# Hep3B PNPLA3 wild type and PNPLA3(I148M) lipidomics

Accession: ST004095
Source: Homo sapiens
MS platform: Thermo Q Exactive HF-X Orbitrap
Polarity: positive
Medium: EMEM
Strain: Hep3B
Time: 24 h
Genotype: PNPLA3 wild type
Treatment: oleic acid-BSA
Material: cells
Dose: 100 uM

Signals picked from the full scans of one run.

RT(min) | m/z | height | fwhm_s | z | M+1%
13.84 | 847.6900 | 7.2e5 | 12 | 1 | 81
13.86 | 890.6370 | 1.1e6 | 9 | 1 | 67
13.87 | 970.7194 | 1.5e6 | 8 | 1 | 60
13.89 | 824.6146 | 2.3e6 | 22 | 1 | 54
13.89 | 1457.9200 | 7.7e5 | 6 | 1 | 71
13.90 | 1181.0394 | 2.9e6 | 7 | 1 | 88
13.90 | 842.5920 | 1.2e6 | 13 | 1 | 49
13.90 | 918.6867 | 6.8e5 | 7 | 1 | 68
13.90 | 1123.7825 | 6.6e5 | 6 | 1 | 57
13.90 | 551.5588 | 5.7e5 | 6 | - | -
13.92 | 610.5861 | 2.8e6 | 7 | 1 | 46
13.92 | 1106.7562 | 2.7e6 | 7 | 1 | 58
13.92 | 604.5064 | 1.3e6 | 7 | 1 | 40
13.92 | 1154.0758 | 8.7e5 | 5 | 1 | 82
13.92 | 264.2685 | 8.3e5 | 7 | - | -
13.93 | 778.5750 | 2.8e6 | 8 | 1 | 48
13.93 | 313.2735 | 1.8e6 | 7 | - | -
13.93 | 600.4676 | 1.1e6 | 82 | - | -
13.93 | 530.5292 | 9.5e5 | 7 | 1 | 48
13.95 | 820.6218 | 3.4e6 | 27 | 1 | 59
13.95 | 1207.0546 | 2.6e6 | 6 | 1 | 72
13.95 | 667.6134 | 2.0e6 | 61 | - | -
13.96 | 1234.0179 | 3.0e6 | 6 | 1 | 78
13.96 | 665.5984 | 2.0e6 | 37 | 1 | 54
13.96 | 438.3786 | 7.7e5 | 70 | 1 | 33
13.96 | 352.2456 | 6.8e5 | 30 | - | -
13.98 | 339.2892 | 4.9e6 | 7 | 1 | 25
13.98 | 337.2734 | 4.9e6 | 7 | 1 | 26
13.98 | 601.5188 | 4.3e6 | 7 | 1 | 41
13.98 | 684.6111 | 1.0e6 | 49 | - | -
13.99 | 686.6270 | 4.5e6 | 64 | - | -
13.99 | 1260.0335 | 3.9e6 | 7 | 1 | 94
13.99 | 274.2738 | 2.2e6 | 54 | - | -
13.99 | 665.6551 | 2.1e6 | 63 | 1 | 48
13.99 | 826.6312 | 2.1e6 | 25 | 1 | 49
13.99 | 619.5296 | 2.0e6 | 7 | 1 | 43
13.99 | 452.3944 | 7.2e5 | 42 | 1 | 35
14.01 | 657.5925 | 1.5e6 | 61 | 1 | 43
14.01 | 663.5663 | 1.3e6 | 7 | - | -
14.01 | 708.6090 | 8.1e5 | 24 | - | -
14.03 | 723.6016 | 3.4e6 | 27 | - | -
14.03 | 1237.8147 | 2.9e6 | 6 | 1 | 83
14.03 | 1259.7975 | 8.2e5 | 6 | 1 | 63
14.04 | 1005.8565 | 1.3e6 | 27 | 1 | 70
14.04 | 1011.9059 | 1.1e6 | 18 | 1 | 72
14.04 | 730.6600 | 6.4e5 | 16 | - | -
14.06 | 682.6534 | 3.0e6 | 63 | - | -
14.06 | 1028.9189 | 1.1e6 | 25 | 1 | 52
14.06 | 313.3211 | 8.0e5 | 39 | - | -
14.07 | 724.6051 | 1.7e6 | 26 | - | -
14.07 | 271.1515 | 7.2e5 | 24 | - | -
14.07 | 725.6872 | 6.4e5 | 20 | - | -
14.09 | 745.6553 | 3.8e6 | 24 | 1 | 35
14.09 | 729.6610 | 2.0e6 | 26 | - | -
14.09 | 707.6054 | 1.6e6 | 26 | - | -
14.09 | 718.6457 | 1.2e6 | 64 | - | -
14.10 | 1027.9128 | 1.3e6 | 24 | - | -
14.10 | 944.7026 | 8.2e5 | 7 | 1 | 56
14.12 | 772.6215 | 3.0e6 | 18 | - | -
14.12 | 818.5664 | 2.0e6 | 6 | 1 | 45
14.12 | 768.5880 | 1.8e6 | 26 | 1 | 45
14.12 | 641.5979 | 1.1e6 | 12 | 1 | 48
14.12 | 658.6244 | 9.1e5 | 7 | - | -
14.12 | 665.5117 | 7.7e5 | 14 | 1 | 61
14.12 | 704.6304 | 6.9e5 | 39 | - | -
14.12 | 717.6129 | 6.2e5 | 37 | - | -
14.13 | 691.5273 | 1.7e6 | 10 | 1 | 64
14.13 | 655.5656 | 1.4e6 | 6 | 1 | 42
14.13 | 618.5817 | 9.8e5 | 6 | 1 | 36
14.13 | 600.5718 | 7.3e5 | 7 | 1 | 52
14.15 | 702.6511 | 1.3e6 | 65 | - | -
14.15 | 640.5628 | 1.2e6 | 6 | 1 | 36
14.15 | 369.3514 | 9.7e5 | 7 | 1 | 27
14.16 | 846.6002 | 7.1e6 | 7 | 1 | 58
14.16 | 717.5425 | 1.8e6 | 5 | - | -
14.16 | 889.6508 | 1.6e6 | 11 | - | -
14.16 | 910.6362 | 1.5e6 | 7 | 1 | 56
14.16 | 633.5814 | 1.5e6 | 7 | 1 | 42
14.16 | 540.4469 | 1.1e6 | 75 | - | -
14.16 | 668.6170 | 9.9e5 | 63 | - | -
14.16 | 733.5167 | 7.2e5 | 5 | - | -
14.16 | 708.5056 | 6.6e5 | 11 | - | -
14.16 | 1566.1474 | 6.3e5 | 5 | 1 | 93
14.16 | 742.5726 | 6.1e5 | 25 | - | -
14.18 | 792.5509 | 3.5e6 | 8 | 1 | 55
14.18 | 629.5503 | 3.5e6 | 7 | 1 | 45
14.18 | 686.5735 | 2.2e6 | 10 | 1 | 53
14.18 | 712.5871 | 1.9e6 | 6 | 1 | 57
14.18 | 860.6141 | 1.2e6 | 11 | 1 | 49
14.18 | 1540.1309 | 6.7e5 | 6 | 1 | 131
14.18 | 700.6066 | 6.5e5 | 34 | - | -
14.18 | 893.6109 | 6.1e5 | 6 | 1 | 57
14.20 | 773.6244 | 1.5e6 | 18 | - | -
14.20 | 814.5303 | 6.0e5 | 5 | - | -
14.21 | 888.6469 | 2.7e6 | 12 | - | -
14.21 | 866.2012 | 7.4e5 | 5 | 1 | 76
14.23 | 796.6210 | 6.6e6 | 12 | 1 | 45
14.23 | 807.6349 | 5.6e6 | 9 | 1 | 46
14.23 | 614.5480 | 3.6e6 | 5 | 1 | 33
14.23 | 1120.7705 | 1.7e6 | 6 | 1 | 68
14.23 | 1353.8628 | 1.0e6 | 7 | 1 | 78
14.23 | 732.5898 | 7.9e5 | 14 | - | -
14.24 | 890.6621 | 2.9e6 | 11 | 1 | 59
14.24 | 1558.1775 | 1.3e6 | 6 | 1 | 100
14.24 | 818.6017 | 6.5e5 | 10 | - | -
14.25 | 592.5660 | 4.7e6 | 7 | 1 | 40
14.25 | 574.5553 | 4.0e6 | 7 | 1 | 50
14.25 | 822.6370 | 2.1e6 | 12 | 1 | 57
14.25 | 660.5563 | 1.2e6 | 7 | 1 | 64
14.25 | 872.5678 | 7.9e5 | 8 | - | -
14.25 | 1152.7969 | 6.3e5 | 6 | - | -
14.27 | 781.6198 | 4.5e6 | 11 | 1 | 49
14.27 | 878.5862 | 1.5e6 | 7 | 1 | 53
14.27 | 1549.1916 | 5.6e5 | 5 | - | -
14.28 | 848.6125 | 2.2e6 | 12 | - | -
14.28 | 862.6295 | 1.3e6 | 13 | 1 | 65
14.28 | 828.5747 | 1.0e6 | 13 | - | -
14.28 | 800.1073 | 1.0e6 | 13 | - | -
14.28 | 946.5721 | 7.2e5 | 8 | 1 | 61
14.28 | 1429.1192 | 6.7e5 | 5 | 1 | 110
14.30 | 826.5720 | 4.8e6 | 11 | - | -
14.30 | 788.5293 | 4.0e6 | 5 | 1 | 53
14.30 | 1398.1486 | 2.3e6 | 7 | 1 | 93
14.30 | 811.0999 | 9.1e5 | 11 | - | -
14.30 | 626.5138 | 8.8e5 | 6 | - | -
14.30 | 1599.2032 | 7.0e5 | 7 | - | -
14.31 | 605.5832 | 3.2e6 | 6 | 1 | 40
14.31 | 610.5402 | 3.1e6 | 6 | 1 | 41
14.31 | 1552.2115 | 1.2e6 | 12 | - | -
14.31 | 346.3330 | 1.0e6 | 4 | - | -
14.31 | 766.6121 | 8.2e5 | 9 | - | -
14.33 | 820.5854 | 3.2e6 | 7 | 1 | 42
14.33 | 570.5472 | 1.3e6 | 5 | - | -
14.33 | 299.2578 | 1.3e6 | 6 | - | -
14.33 | 527.4346 | 6.3e5 | 53 | - | -
14.34 | 827.5745 | 2.7e6 | 17 | - | -
14.34 | 1424.1627 | 1.5e6 | 4 | - | -
14.34 | 667.5272 | 1.2e6 | 6 | - | -
14.34 | 800.5544 | 9.5e5 | 5 | - | -
14.34 | 789.0121 | 9.4e5 | 10 | 1 | 47
14.34 | 645.5449 | 7.1e5 | 5 | - | -
14.36 | 662.5718 | 4.5e6 | 7 | 1 | 42
14.36 | 756.6351 | 3.2e6 | 7 | 1 | 47
14.36 | 852.5881 | 3.1e6 | 10 | 1 | 66
14.36 | 738.6223 | 1.4e6 | 5 | - | -
14.36 | 1610.2050 | 1.2e6 | 7 | 1 | 80
14.36 | 858.6683 | 1.1e6 | 32 | - | -
14.36 | 793.6308 | 6.4e5 | 8 | - | -
14.37 | 1577.2295 | 5.3e6 | 23 | 1 | 65
14.37 | 1550.2082 | 2.7e6 | 12 | 1 | 77
14.37 | 1629.2607 | 2.3e6 | 10 | 1 | 70
14.37 | 214.3775 | 2.1e6 | 5 | - | -
14.37 | 598.5402 | 1.6e6 | 4 | - | -
14.37 | 579.5347 | 1.3e6 | 5 | - | -
14.37 | 763.6382 | 1.3e6 | 7 | - | -
14.37 | 756.4821 | 1.1e6 | 12 | - | -
14.37 | 768.7904 | 1.1e6 | 11 | - | -
14.37 | 1391.1025 | 8.6e5 | 7 | - | -
14.37 | 203.6595 | 6.4e5 | 7 | - | -
14.39 | 631.5654 | 7.5e6 | 9 | 1 | 52
14.39 | 1602.2410 | 5.8e6 | 14 | - | -
14.39 | 794.5672 | 3.9e6 | 8 | 1 | 61
14.39 | 1604.2483 | 3.4e6 | 13 | 1 | 43
14.39 | 821.4658 | 2.9e6 | 11 | - | -
14.39 | 807.8773 | 2.9e6 | 11 | - | -
14.39 | 1544.1616 | 2.0e6 | 8 | 1 | 120
14.39 | 788.7499 | 1.5e6 | 26 | - | -
14.39 | 822.4837 | 1.4e6 | 13 | - | -
14.39 | 808.8704 | 1.3e6 | 11 | - | -
14.39 | 813.1170 | 8.8e5 | 25 | - | -
14.39 | 1624.2199 | 8.5e5 | 9 | - | -
14.39 | 778.8977 | 7.3e5 | 5 | - | -
14.40 | 1586.2096 | 4.0e6 | 7 | 1 | 85
14.40 | 1598.2030 | 1.1e6 | 10 | - | -
14.40 | 766.3480 | 7.8e5 | 3 | - | -
14.40 | 203.9054 | 5.6e5 | 10 | - | -
14.42 | 833.6506 | 5.7e6 | 28 | 1 | 52
14.42 | 1628.2543 | 2.1e6 | 11 | - | -
14.42 | 203.6542 | 1.1e6 | 16 | - | -
14.43 | 1560.1933 | 7.9e6 | 13 | 1 | 109
14.43 | 1603.2449 | 6.3e6 | 12 | - | -
14.43 | 624.5548 | 1.9e6 | 7 | - | -
14.43 | 633.5769 | 8.6e5 | 16 | - | -
14.43 | 1417.1175 | 8.4e5 | 6 | - | -
14.43 | 1589.2134 | 7.9e5 | 7 | - | -
14.45 | 788.7007 | 6.8e6 | 25 | 1 | 46
14.45 | 1576.2252 | 6.2e6 | 21 | - | -
14.45 | 1518.1470 | 5.3e6 | 7 | 1 | 93
14.45 | 789.7290 | 1.3e6 | 26 | - | -
14.45 | 789.0195 | 1.2e6 | 10 | - | -
14.45 | 302.7902 | 9.8e5 | 12 | - | -
14.45 | 818.4682 | 7.2e5 | 6 | - | -
14.46 | 814.5408 | 2.7e6 | 18 | - | -
14.46 | 214.3740 | 2.2e6 | 15 | - | -
14.46 | 1558.2365 | 1.3e6 | 7 | - | -
14.46 | 1582.1724 | 1.1e6 | 13 | 1 | 102
14.46 | 200.3645 | 6.1e5 | 10 | - | -
14.48 | 808.6653 | 2.5e6 | 7 | - | -
14.48 | 1508.1613 | 1.6e6 | 9 | 1 | 113
14.48 | 789.5095 | 9.7e5 | 7 | - | -
